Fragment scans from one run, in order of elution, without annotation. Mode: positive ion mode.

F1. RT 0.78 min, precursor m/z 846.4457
#mass/charge;Relative intensity
415.211;100.0
432.238;26.5
846.442;11.2
119.086;9.5
281.138;6.4

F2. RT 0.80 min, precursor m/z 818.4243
#mass/charge;Relative intensity
387.192;100.0
415.211;84.0
404.218;25.1
818.422;23.8
119.085;19.8
432.238;15.4
331.129;13.7
135.080;6.7
281.139;5.0

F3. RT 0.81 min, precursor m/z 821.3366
#mass/charge;Relative intensity
453.167;100.0
407.137;12.0
821.343;10.6
387.194;7.8
437.194;5.9

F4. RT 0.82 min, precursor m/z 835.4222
#mass/charge;Relative intensity
421.219;100.0
835.422;47.9
453.167;43.5
437.192;26.9
439.230;10.2
407.137;4.8
821.341;4.7

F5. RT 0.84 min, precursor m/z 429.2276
#mass/charge;Relative intensity
313.119;100.0
369.181;87.8
429.230;25.8
119.086;14.1
133.100;10.2
386.210;9.8
257.056;8.7
175.014;5.1

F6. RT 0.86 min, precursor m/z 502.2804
#mass/charge;Relative intensity
453.166;100.0
88.113;25.7
502.281;12.2
119.086;4.1
415.212;4.0

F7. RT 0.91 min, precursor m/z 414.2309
#mass/charge;Relative intensity
397.200;100.0
119.085;99.7
414.233;70.0
263.127;27.9
135.080;24.5
313.119;10.1
369.181;9.3
133.064;8.8
247.132;4.9
129.054;4.5
159.116;4.1

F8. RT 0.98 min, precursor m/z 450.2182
#mass/charge;Relative intensity
437.192;100.0
433.178;14.1
450.215;11.3
119.085;8.5
349.097;5.5
405.157;4.2

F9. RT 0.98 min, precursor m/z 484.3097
#mass/charge;Relative intensity
437.191;100.0
484.306;81.9
88.112;46.4
450.290;46.2
450.215;39.5
433.179;38.1
327.203;10.7
349.101;10.0
467.359;9.6
133.084;9.0
405.158;7.7
433.213;7.1
394.093;6.5
450.152;6.2
337.031;4.7
433.151;4.7
389.350;4.3
88.077;4.1

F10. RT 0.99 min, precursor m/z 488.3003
#mass/charge;Relative intensity
488.303;100.0
484.305;40.2
119.084;35.8
484.383;19.6
425.231;18.5
437.197;17.6
135.080;15.1
309.166;12.1
411.180;11.8
249.114;10.0
443.247;9.9
383.187;9.2
453.238;9.1
405.161;9.0
133.064;9.0
433.177;7.9
327.210;6.1
177.129;5.9
450.288;5.4
484.276;5.2
147.115;4.4
74.098;4.1
203.103;4.0
484.345;3.9
235.094;3.7
415.203;3.6
450.219;3.5
450.262;3.1

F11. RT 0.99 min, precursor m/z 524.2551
#mass/charge;Relative intensity
451.163;100.0
395.100;24.5
488.300;16.1
331.131;14.8
433.154;6.4
377.087;5.2
339.035;4.7
387.193;4.6
507.222;4.5

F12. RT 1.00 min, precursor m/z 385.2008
#mass/charge;Relative intensity
133.064;100.0
327.077;39.5
251.128;30.4
164.079;11.9
385.202;9.3
367.189;8.4
163.074;7.9
344.286;6.8
344.309;6.8
235.128;6.7
119.086;6.0
152.061;4.0

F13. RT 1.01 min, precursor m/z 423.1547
#mass/charge;Relative intensity
423.156;100.0
343.130;31.1
399.195;25.0
287.068;12.7
399.323;11.6
388.212;9.9
406.160;9.7
315.133;8.5
343.149;6.9
371.216;6.9
371.206;6.3
346.019;5.8
350.106;5.0
227.047;4.0
283.116;3.7
399.236;2.7
371.198;2.6
350.123;2.5
175.012;2.4
161.113;2.3
220.122;2.0
175.024;1.8
388.271;1.8
349.098;1.7
292.986;1.5

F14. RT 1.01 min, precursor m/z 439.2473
#mass/charge;Relative intensity
423.159;100.0
343.131;17.9
371.193;16.6
388.211;16.3
119.085;15.6
406.154;14.8
350.099;10.6
399.193;10.2
261.109;10.0
133.066;8.4
315.136;6.0
439.252;5.3

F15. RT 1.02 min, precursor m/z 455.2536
#mass/charge;Relative intensity
453.168;100.0
455.257;10.8
59.064;5.6
423.159;4.4

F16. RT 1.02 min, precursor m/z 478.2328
#mass/charge;Relative intensity
453.166;100.0
455.168;49.3
478.231;16.7
119.085;10.1
455.256;9.0
433.176;7.9

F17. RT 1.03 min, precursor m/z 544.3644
#mass/charge;Relative intensity
544.358;100.0
453.167;75.5
88.112;56.9
491.235;25.4
432.221;24.4
491.302;23.4
527.191;21.5
455.167;21.3
423.157;19.3
457.265;18.8
457.288;15.0
184.069;13.2
433.166;11.0
455.264;10.0
455.303;10.0
478.230;7.7
478.267;7.7
433.188;7.3
527.175;5.4
129.091;5.3
491.248;5.2
491.289;5.2
484.123;5.2
119.082;5.1
455.157;5.0
161.130;4.5
135.082;4.1
177.089;3.1

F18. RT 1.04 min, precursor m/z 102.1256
#mass/charge;Relative intensity
60.047;100.0
102.128;62.6
60.083;20.9

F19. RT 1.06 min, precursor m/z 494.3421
#mass/charge;Relative intensity
184.073;100.0
468.307;55.5
460.268;7.1
476.317;5.7
450.299;5.0
415.211;4.8
125.000;4.7

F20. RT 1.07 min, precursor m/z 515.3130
#mass/charge;Relative intensity
494.323;100.0
502.316;76.4
515.312;48.6
184.072;17.4
468.306;17.3
59.062;16.3
457.258;16.3
161.132;9.0
263.126;8.0
460.273;7.6
261.111;7.1
420.176;5.4
476.311;4.5
415.212;4.3

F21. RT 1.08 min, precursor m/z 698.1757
#mass/charge;Relative intensity
656.167;100.0
698.177;51.3
594.169;10.4
572.436;10.2
521.139;10.0
518.324;8.6
542.324;6.0
638.154;5.1

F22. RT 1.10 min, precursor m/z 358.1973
#mass/charge;Relative intensity
341.094;100.0
292.985;51.4
149.022;24.3
313.146;18.9
358.200;17.1
274.975;13.5
173.132;11.6
341.177;8.8
205.085;8.5
215.141;8.5
59.063;6.4
165.067;5.5
152.061;4.6
335.034;4.4
285.109;4.3
247.057;4.0

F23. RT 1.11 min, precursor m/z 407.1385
#mass/charge;Relative intensity
407.138;100.0
341.092;97.9
358.196;19.7
292.986;18.3
347.021;10.8
347.151;10.8
173.134;10.6
335.034;10.6
274.976;7.7
247.052;6.4
313.143;5.9
285.114;4.9
358.224;4.4
358.340;4.4
195.125;4.0
129.101;3.9

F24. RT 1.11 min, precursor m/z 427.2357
#mass/charge;Relative intensity
427.235;100.0
59.062;50.9
407.140;39.3
407.181;34.5
407.277;5.4
407.215;5.0
119.086;3.9
410.283;3.1
329.115;2.8
358.206;2.2
341.094;2.1
341.111;2.1

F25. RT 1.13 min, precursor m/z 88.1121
#mass/charge;Relative intensity
88.113;100.0
70.071;11.7
53.010;0.7

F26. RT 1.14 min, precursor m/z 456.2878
#mass/charge;Relative intensity
397.201;100.0
207.100;28.3
263.127;27.3
456.285;18.4
135.080;17.7
156.138;9.3
133.065;6.8
199.113;6.7
156.093;4.7
133.100;4.5

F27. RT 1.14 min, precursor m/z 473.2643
#mass/charge;Relative intensity
397.202;100.0
473.263;77.4
456.286;52.1
59.062;40.3
263.129;24.9
456.175;10.5
156.140;10.4
207.100;10.0
299.256;6.4

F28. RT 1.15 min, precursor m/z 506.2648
#mass/charge;Relative intensity
397.204;100.0
473.263;76.2
456.289;34.6
104.106;16.2
184.072;16.2
263.128;15.1
506.267;11.9
299.264;9.2
447.194;8.4

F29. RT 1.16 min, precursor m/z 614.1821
#mass/charge;Relative intensity
590.320;100.0
531.247;56.4
614.180;52.8
610.368;14.4
184.074;9.9
407.257;6.7
540.306;4.7
385.269;4.4
481.241;4.2
555.164;4.1

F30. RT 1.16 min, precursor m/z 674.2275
#mass/charge;Relative intensity
614.181;100.0
590.317;36.0
616.174;21.8
531.246;17.7
555.165;12.7
674.231;9.5
610.376;4.6
614.263;4.2

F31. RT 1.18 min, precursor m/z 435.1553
#mass/charge;Relative intensity
398.204;100.0
398.325;75.8
435.159;25.5
208.104;24.3
135.079;14.5
207.102;14.3
264.134;11.4
263.130;9.5
136.084;9.2
199.112;8.4
171.117;6.8
133.063;5.6
156.094;4.7
398.277;4.1
134.067;4.1

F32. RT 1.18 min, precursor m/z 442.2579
#mass/charge;Relative intensity
397.202;100.0
398.201;86.6
440.355;79.8
423.331;71.0
442.255;62.1
435.161;54.2
119.086;36.3
425.316;31.6
263.128;24.0
283.175;23.9
135.079;22.7
398.327;15.0
207.100;14.7
177.114;13.6
398.345;13.6
129.054;13.5
59.053;13.1
199.106;12.0
291.124;11.6
85.031;11.0
398.310;9.9
133.065;8.8
149.096;8.3
119.104;5.6
175.132;4.5
171.115;4.4

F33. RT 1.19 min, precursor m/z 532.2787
#mass/charge;Relative intensity
385.273;100.0
526.292;68.2
532.279;47.5
516.307;17.2
473.203;9.6
457.236;9.0

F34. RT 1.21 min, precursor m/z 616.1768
#mass/charge;Relative intensity
616.177;100.0
606.295;22.3
557.163;11.7
582.295;7.2
547.221;6.0
566.318;2.5
498.149;1.6
523.222;1.6
507.251;1.2

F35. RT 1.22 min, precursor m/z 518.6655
#mass/charge;Relative intensity
494.325;100.0
184.073;57.9
512.336;37.6
476.314;12.9
500.316;8.3
104.107;6.4
459.239;5.2

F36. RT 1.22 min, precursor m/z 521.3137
#mass/charge;Relative intensity
184.073;100.0
185.076;23.2
503.333;7.7
518.324;5.2

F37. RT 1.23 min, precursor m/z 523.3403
#mass/charge;Relative intensity
184.073;100.0
521.343;94.7
185.076;28.4
503.332;7.9
125.000;6.7
186.078;6.5

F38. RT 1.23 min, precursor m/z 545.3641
#mass/charge;Relative intensity
184.074;100.0
185.076;26.0
527.333;21.5
104.108;8.1
542.323;6.8
124.999;4.7

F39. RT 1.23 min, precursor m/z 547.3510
#mass/charge;Relative intensity
184.073;100.0
545.344;71.5
547.349;69.8
185.077;27.1
527.334;12.5
186.077;7.9
124.999;6.4

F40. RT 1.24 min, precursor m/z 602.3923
#mass/charge;Relative intensity
544.341;100.0
547.349;44.0
184.073;34.1
545.341;12.9
602.397;9.2
526.330;4.5
185.077;4.4

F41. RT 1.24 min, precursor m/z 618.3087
#mass/charge;Relative intensity
544.339;100.0
618.308;42.0
184.073;25.3
547.352;16.4
558.287;9.3
545.343;7.2
602.394;5.7
526.323;5.7
602.333;4.4

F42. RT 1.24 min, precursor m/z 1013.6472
#mass/charge;Relative intensity
1013.657;100.0
618.306;22.4
544.338;21.4
618.181;18.5
494.327;8.2
520.339;8.1
184.073;5.6
547.345;4.9
558.287;3.7
502.260;3.4
559.169;3.1
545.341;1.9
473.203;1.8
520.365;1.7
337.206;1.5
602.387;1.4
526.335;1.4
1010.409;1.2
602.323;1.2
678.252;1.1
558.168;1.1
443.180;1.1
566.320;1.0
521.341;0.9
618.222;0.9
618.271;0.9

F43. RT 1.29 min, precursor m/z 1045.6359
#mass/charge;Relative intensity
544.340;100.0
520.340;87.3
1045.626;77.3
568.339;28.4
184.073;19.0
550.328;5.0

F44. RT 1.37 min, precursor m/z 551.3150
#mass/charge;Relative intensity
184.073;100.0
544.338;42.8
526.328;39.0
551.313;34.3
104.107;13.2
502.330;12.4
124.999;10.8
479.187;6.0
473.197;5.4
343.194;5.1
492.277;4.3
497.195;4.3

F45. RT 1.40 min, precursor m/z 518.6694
#mass/charge;Relative intensity
502.293;100.0
459.248;44.6
361.275;40.9
313.274;19.5
484.281;16.8
146.981;13.0
184.073;9.1
473.197;5.3
330.278;4.8

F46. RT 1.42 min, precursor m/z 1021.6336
#mass/charge;Relative intensity
520.340;100.0
1021.625;50.7
544.340;19.9
542.322;12.7
483.248;9.9

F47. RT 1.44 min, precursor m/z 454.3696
#mass/charge;Relative intensity
454.374;100.0
283.174;67.3
437.349;54.1
133.086;16.9
177.113;7.5
89.060;6.5
313.280;4.8
413.280;3.3
101.059;3.2
239.146;3.2

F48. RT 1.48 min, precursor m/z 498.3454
#mass/charge;Relative intensity
498.346;100.0
184.073;47.7
185.076;20.7
186.077;16.8
478.293;14.2
337.274;8.4
480.335;3.5
460.281;2.7
124.999;2.3

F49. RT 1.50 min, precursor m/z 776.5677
#mass/charge;Relative intensity
776.572;100.0
688.519;32.8
591.357;11.6
503.305;6.5
133.085;3.4
177.111;2.6
759.544;1.6

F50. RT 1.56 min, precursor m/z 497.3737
#mass/charge;Relative intensity
184.073;100.0
479.333;47.3
185.076;38.9
104.108;18.4
124.999;7.5
314.277;6.2
105.111;6.0
495.756;4.9
86.097;4.3

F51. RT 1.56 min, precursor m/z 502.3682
#mass/charge;Relative intensity
184.073;100.0
497.342;47.7
185.076;33.0
479.331;19.7
124.999;8.7
314.277;8.5
443.276;5.4

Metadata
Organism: Mus musculus
Sample: time: 10 months; material: plasma; treatment: maternal control diet plus BPA
Project: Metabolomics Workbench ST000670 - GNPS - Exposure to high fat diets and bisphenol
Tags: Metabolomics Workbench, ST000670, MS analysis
